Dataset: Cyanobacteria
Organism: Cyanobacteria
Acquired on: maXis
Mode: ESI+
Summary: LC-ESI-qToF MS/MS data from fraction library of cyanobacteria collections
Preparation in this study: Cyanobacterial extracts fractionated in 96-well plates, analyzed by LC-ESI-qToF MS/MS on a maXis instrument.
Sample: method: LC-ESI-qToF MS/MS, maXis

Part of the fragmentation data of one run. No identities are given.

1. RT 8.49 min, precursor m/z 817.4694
<MZ>158.9689 176.0235 190.1215 226.9569 242.0159 325.2108 368.9174 407.2161 442.6821 469.2590 482.3964 492.9007 493.4002 560.3079 567.2549 577.4351 792.8511 817.4644</MZ>
<ab>0.096 0.094 0.094 0.100 0.110 0.279 0.100 0.194 0.102 0.092 0.098 0.090 0.094 0.100 0.096 0.094 0.108 1.000</ab>

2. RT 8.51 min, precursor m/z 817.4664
<MZ>299.1495 304.2234 325.2205 353.2946 373.1830 400.6558 407.2217 639.2998 641.4202 655.2960 687.3491 706.7228 709.7256 733.9329 745.7128 747.9156 778.1192 817.4671</MZ>
<ab>0.065 0.058 0.172 0.058 0.064 0.057 0.124 0.063 0.058 0.059 0.060 0.057 0.061 0.056 0.067 0.068 0.064 1.000</ab>

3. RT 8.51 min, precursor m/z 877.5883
<MZ>172.1031 211.1397 228.9390 242.9178 244.1353 256.0353 264.1981 351.6798 384.2580 423.1985 437.2424 535.4341 553.4459 578.7510 783.6086 792.7838 875.4619 877.5839</MZ>
<ab>0.077 0.061 0.063 0.059 0.061 0.064 0.067 0.067 0.071 0.059 0.080 0.111 0.100 0.071 0.070 0.066 0.064 1.000</ab>

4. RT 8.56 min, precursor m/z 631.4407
<MZ>97.0672 158.9639 186.1249 221.1790 222.9438 226.8388 226.9527 359.2674 401.1420 424.9322 430.8916 430.9190 462.1163 484.6547 492.8918 613.4139 628.4133 631.4431</MZ>
<ab>0.089 0.149 0.128 0.085 0.079 0.107 0.200 0.093 0.091 0.087 0.122 0.114 0.087 0.091 0.079 0.087 0.099 1.000</ab>

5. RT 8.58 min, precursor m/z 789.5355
<MZ>98.0581 142.9450 180.0815 226.9501 259.0797 314.2757 425.1749 561.3597 667.4843 690.4897 695.1312 725.3480 753.3424 753.4493 763.4496 784.0722 786.5765 789.5321</MZ>
<ab>0.040 0.059 0.040 0.140 0.040 0.038 0.039 0.042 0.038 0.040 0.043 0.038 0.041 0.045 0.040 0.042 0.042 1.000</ab>

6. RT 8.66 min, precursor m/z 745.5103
<MZ>185.0052 212.1474 226.9494 288.3254 297.2308 311.2606 322.1608 441.0923 518.8765 611.0059 626.4221 630.7834 634.9393 733.9183 741.9511 742.5015 743.3755 745.5043</MZ>
<ab>0.014 0.014 0.034 0.017 0.015 0.019 0.013 0.015 0.013 0.017 0.015 0.014 0.015 0.020 0.014 0.019 0.015 1.000</ab>

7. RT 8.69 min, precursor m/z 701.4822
<MZ>310.2029 357.2823 373.2732 430.9131 447.3009 480.1001 490.8176 496.9322 511.2536 583.3909 619.4827 633.0303 654.7770 675.4108 698.4438 698.9722 699.4063 701.4820</MZ>
<ab>0.050 0.050 0.082 0.092 0.056 0.052 0.051 0.050 0.052 0.055 0.053 0.051 0.053 0.059 0.057 0.051 0.073 1.000</ab>

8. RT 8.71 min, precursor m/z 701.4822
<MZ>166.1270 193.1247 226.9512 430.9181 498.8948 537.4609 549.1376 566.8958 617.5522 619.5223 634.9146 651.4758 657.9027 659.3022 670.4542 698.2810 699.3320 701.4810</MZ>
<ab>0.015 0.012 0.043 0.035 0.016 0.013 0.013 0.018 0.015 0.013 0.014 0.013 0.013 0.012 0.013 0.014 0.022 1.000</ab>

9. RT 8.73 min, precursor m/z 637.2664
<MZ>226.9496 362.9268 407.1481 427.3032 430.9164 490.8485 491.2498 492.2587 501.2232 528.1212 550.2578 551.2571 563.2181 601.9766 632.1793 633.4962 635.4622 637.2670</MZ>
<ab>0.313 0.297 0.097 0.101 0.246 0.101 0.160 0.103 0.134 0.101 0.289 0.179 0.097 0.119 0.093 0.104 0.110 1.000</ab>

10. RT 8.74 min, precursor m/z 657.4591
<MZ>126.0522 144.0680 187.0603 242.1741 375.2100 390.3806 450.8100 480.7763 511.0812 529.2699 535.5478 568.2513 582.8575 611.1834 642.5076 651.0594 655.4791 657.4556</MZ>
<ab>0.047 0.070 0.059 0.045 0.046 0.058 0.048 0.046 0.046 0.049 0.051 0.047 0.049 0.046 0.052 0.056 0.057 1.000</ab>

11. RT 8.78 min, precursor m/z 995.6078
<MZ>226.9507 235.1202 257.1347 487.8971 500.3512 505.1530 669.4786 693.1833 784.3370 883.8809 948.5255 962.3738 967.8274 991.5302 993.0355 993.2256 993.5541 995.6030</MZ>
<ab>0.057 0.041 0.037 0.043 0.035 0.048 0.038 0.035 0.038 0.041 0.047 0.036 0.038 0.037 0.038 0.038 0.051 1.000</ab>

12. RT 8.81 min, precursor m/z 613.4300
<MZ>167.0282 169.1934 210.0706 218.9700 226.9464 300.8026 313.2171 408.1637 422.1788 502.4130 523.4308 537.8102 546.7787 573.4473 581.4633 601.3657 610.2844 613.4246</MZ>
<ab>0.023 0.022 0.022 0.021 0.021 0.022 0.026 0.022 0.025 0.025 0.021 0.022 0.024 0.021 0.021 0.021 0.026 1.000</ab>

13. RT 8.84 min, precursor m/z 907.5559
<MZ>141.0499 228.1569 267.0659 282.2810 357.1469 362.9370 418.3323 533.2334 555.2645 614.2526 632.8550 685.3839 692.5986 768.3459 825.7754 836.6033 865.4418 907.5484</MZ>
<ab>0.084 0.111 0.094 0.086 0.086 0.088 0.086 0.094 0.086 0.090 0.090 0.092 0.086 0.086 0.104 0.105 0.086 1.000</ab>

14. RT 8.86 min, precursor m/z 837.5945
<MZ>191.1824 226.9518 291.2088 292.9129 310.2380 415.1996 430.1964 430.9232 431.1464 566.8730 584.2394 584.9111 661.4813 684.7380 702.8663 749.4304 835.5012 837.5894</MZ>
<ab>0.077 0.117 0.073 0.083 0.091 0.075 0.090 0.086 0.077 0.078 0.073 0.078 0.075 0.077 0.077 0.085 0.081 1.000</ab>

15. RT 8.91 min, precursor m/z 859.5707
<MZ>200.1041 226.9534 250.2561 287.1369 301.2106 307.2127 323.2297 377.2093 478.2871 685.8574 695.5973 698.4138 745.2073 830.7925 849.8027 856.5263 857.5177 859.5710</MZ>
<ab>0.242 0.551 0.208 0.222 0.213 0.290 0.232 0.208 0.304 0.261 0.213 0.217 0.222 0.266 0.246 0.295 0.246 1.000</ab>

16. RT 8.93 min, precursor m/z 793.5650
<MZ>123.0399 158.9715 172.1447 213.7533 226.9526 239.1386 311.2514 346.2401 367.1682 437.4835 475.1016 592.7922 726.8911 757.0382 775.3672 777.6079 791.5382 793.5660</MZ>
<ab>0.080 0.061 0.062 0.081 0.058 0.061 0.061 0.057 0.061 0.077 0.058 0.059 0.077 0.072 0.058 0.068 0.131 1.000</ab>

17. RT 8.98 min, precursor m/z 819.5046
<MZ>134.0659 155.0707 226.9472 267.3097 287.1568 328.2408 453.1325 530.3964 661.4958 725.3845 749.5309 750.5433 753.8275 755.8453 757.7343 804.5620 817.3907 819.5016</MZ>
<ab>0.026 0.026 0.023 0.023 0.045 0.028 0.022 0.023 0.023 0.023 0.048 0.049 0.023 0.023 0.022 0.030 0.023 1.000</ab>

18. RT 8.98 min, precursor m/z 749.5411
<MZ>133.0952 158.9613 160.0800 178.0387 185.0891 205.9603 288.0009 378.8849 395.2203 411.1938 433.3100 571.4054 593.7816 651.3655 681.5021 710.9196 746.5287 749.5350</MZ>
<ab>0.052 0.064 0.052 0.051 0.051 0.062 0.059 0.057 0.052 0.058 0.068 0.052 0.054 0.081 0.052 0.054 0.083 1.000</ab>

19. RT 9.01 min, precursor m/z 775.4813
<MZ>117.0824 142.0609 184.1721 185.0754 273.2220 288.9168 317.0899 325.2328 372.2158 424.7431 429.2218 512.3318 535.4255 704.1266 759.5538 773.4510 773.5559 775.4765</MZ>
<ab>0.077 0.084 0.112 0.077 0.086 0.132 0.087 0.081 0.076 0.081 0.094 0.110 0.082 0.086 0.082 0.086 0.081 1.000</ab>

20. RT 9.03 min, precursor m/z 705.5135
<MZ>113.8913 226.9549 312.2495 362.9284 430.9130 431.9064 472.3626 557.5408 564.4800 566.8877 637.4790 660.6768 667.4152 671.9228 701.5058 702.4041 703.6833 705.5109</MZ>
<ab>0.023 0.048 0.023 0.029 0.024 0.029 0.052 0.021 0.022 0.022 0.024 0.021 0.074 0.022 0.031 0.023 0.022 1.000</ab>

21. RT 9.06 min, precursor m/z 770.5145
<MZ>193.1136 226.9461 278.2194 298.0379 300.9691 323.2444 345.1897 362.9333 363.2853 394.2874 408.1808 430.9202 492.8701 498.9097 518.3284 544.5392 592.5364 725.4387</MZ>
<ab>0.411 0.374 0.374 0.411 0.383 0.383 0.448 0.439 0.467 0.383 0.402 0.505 0.448 0.495 0.421 0.393 0.448 1.000</ab>

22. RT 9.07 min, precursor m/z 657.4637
<MZ>114.0550 190.1243 200.9244 233.0806 244.0154 300.8932 302.2446 357.1657 411.8685 519.0627 519.3258 569.7039 594.1508 628.4017 648.3654 653.6627 654.5257 655.5208</MZ>
<ab>0.769 0.789 0.731 0.731 0.827 0.789 1.000 0.808 0.827 0.731 0.789 0.712 0.712 0.789 1.000 0.731 0.923 0.731</ab>

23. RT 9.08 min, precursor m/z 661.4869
<MZ>144.0681 158.9641 226.9395 286.9756 301.1386 392.1959 431.2996 453.8836 491.3297 501.2439 534.6458 596.4337 606.9743 633.2963 658.4762 658.9400 659.4265 661.4882</MZ>
<ab>0.031 0.027 0.026 0.032 0.027 0.028 0.026 0.028 0.030 0.027 0.028 0.028 0.030 0.030 0.038 0.030 0.029 1.000</ab>

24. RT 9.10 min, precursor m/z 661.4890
<MZ>153.0647 244.1540 263.0897 263.1257 297.2719 308.2951 364.1087 381.3063 449.0702 466.0610 476.5129 498.2619 522.2869 565.2704 598.1741 637.6050 658.4392 661.4827</MZ>
<ab>0.050 0.047 0.040 0.042 0.047 0.043 0.041 0.041 0.044 0.045 0.055 0.045 0.043 0.043 0.049 0.040 0.047 1.000</ab>

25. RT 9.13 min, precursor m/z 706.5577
<MZ>144.1028 183.0719 236.1510 245.2156 268.0586 288.6971 344.2174 396.3804 428.3473 430.9200 454.3607 472.3685 474.3794 500.3864 633.5104 663.4783 667.4087 687.5994</MZ>
<ab>0.421 0.439 0.682 0.448 0.467 0.421 0.458 0.458 0.505 0.794 0.589 0.626 1.000 0.710 0.495 0.448 0.448 0.458</ab>

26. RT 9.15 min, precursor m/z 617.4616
<MZ>164.9236 215.0886 226.9516 245.1973 255.2114 262.2030 290.0654 306.2859 311.2240 344.8239 434.8906 524.3318 553.1517 614.4331 614.8994 615.4197 615.6321 617.4594</MZ>
<ab>0.018 0.018 0.018 0.019 0.023 0.021 0.022 0.020 0.018 0.019 0.021 0.024 0.019 0.026 0.020 0.067 0.020 1.000</ab>

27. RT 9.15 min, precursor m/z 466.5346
<MZ>137.0625 186.1904 186.9815 191.1137 194.0442 206.0692 226.9561 242.2750 271.6982 272.0231 305.2696 311.2978 323.1014 365.1695 419.7789 427.2760 464.4160 466.5347</MZ>
<ab>0.054 0.049 0.057 0.047 0.058 0.050 0.069 0.055 0.048 0.050 0.051 0.060 0.049 0.062 0.054 0.055 0.060 1.000</ab>

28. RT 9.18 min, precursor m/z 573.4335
<MZ>270.9737 271.2686 293.1549 306.9062 366.3343 439.1554 477.7874 485.2339 526.3117 528.8151 553.3389 559.0044 566.0995 570.3791 570.8450 571.3987 571.4365 573.4351</MZ>
<ab>0.073 0.067 0.077 0.082 0.120 0.062 0.067 0.070 0.073 0.070 0.066 0.087 0.075 0.105 0.066 0.089 0.079 1.000</ab>

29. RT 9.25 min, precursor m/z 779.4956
<MZ>200.9639 240.2452 285.1978 425.1664 469.2853 472.2607 521.3325 541.2891 568.8491 653.3860 693.4352 711.7961 733.4310 775.4744 775.5604 776.5322 777.4811 779.4940</MZ>
<ab>0.089 0.086 0.088 0.086 0.151 0.097 0.088 0.239 0.095 0.088 0.124 0.097 0.111 0.181 0.113 0.111 0.179 1.000</ab>

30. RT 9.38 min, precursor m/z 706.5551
<MZ>217.1867 226.9523 236.1511 357.1510 430.9223 431.9199 472.3688 473.3631 474.4015 500.4045 572.2584 587.4849 620.4993 673.9794 690.9817 703.5097 704.6019 706.5504</MZ>
<ab>0.400 0.709 0.400 0.464 0.545 0.400 0.991 0.591 0.436 1.000 0.409 0.427 0.627 0.418 0.536 0.464 0.609 0.664</ab>
